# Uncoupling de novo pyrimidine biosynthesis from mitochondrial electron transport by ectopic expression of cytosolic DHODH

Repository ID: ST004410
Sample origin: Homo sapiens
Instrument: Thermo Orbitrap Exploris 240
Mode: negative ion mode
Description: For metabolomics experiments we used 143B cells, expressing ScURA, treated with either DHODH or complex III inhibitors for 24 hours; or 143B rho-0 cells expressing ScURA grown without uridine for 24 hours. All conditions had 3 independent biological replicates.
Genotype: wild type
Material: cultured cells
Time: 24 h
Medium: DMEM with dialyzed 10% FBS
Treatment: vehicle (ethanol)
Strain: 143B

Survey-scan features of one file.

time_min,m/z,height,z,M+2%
0.37,60.991,1.3e6,-,-
0.37,60.991,7.3e5,-,-
0.37,98.967,1.6e5,-,-
0.39,87.009,2.7e5,-,-
0.39,166.994,2.1e5,-,-
0.39,154.087,2.0e5,-,-
0.41,224.165,1.0e5,-,-
0.42,68.996,2.3e5,-,-
0.42,86.025,1.5e5,-,-
0.44,406.995,1.4e5,-,-
0.44,185.082,1.3e5,-,-
0.45,226.862,5.1e5,-,-
0.45,96.970,4.6e5,-,-
0.45,60.009,2.9e5,-,-
0.45,293.176,2.4e5,-,-
0.47,73.030,6.2e5,-,-
0.47,325.184,2.5e5,-,-
0.47,100.986,2.4e5,-,-
0.47,71.014,2.3e5,-,-
0.48,168.050,1.7e5,-,-
0.51,60.995,1.0e6,-,-
0.51,238.128,3.0e5,-,-
0.53,74.025,1.7e5,-,-
0.53,213.150,1.6e5,-,-
0.53,72.993,1.5e5,-,-
0.55,60.987,4.0e5,-,-
0.58,86.025,1.4e5,-,-
0.59,131.071,1.9e5,-,-
0.61,290.029,2.8e5,-,-
0.61,297.244,2.3e5,-,-
0.61,281.161,1.5e5,-,-
0.62,235.121,2.5e5,-,-
0.62,167.058,1.7e5,-,-
0.66,80.965,4.8e5,-,-
0.67,166.994,2.3e5,-,-
0.67,269.249,1.6e5,-,-
0.69,226.862,5.8e5,-,-
0.70,162.982,1.9e5,-,-
0.75,162.960,3.2e5,-,-
0.75,100.986,3.0e5,-,-
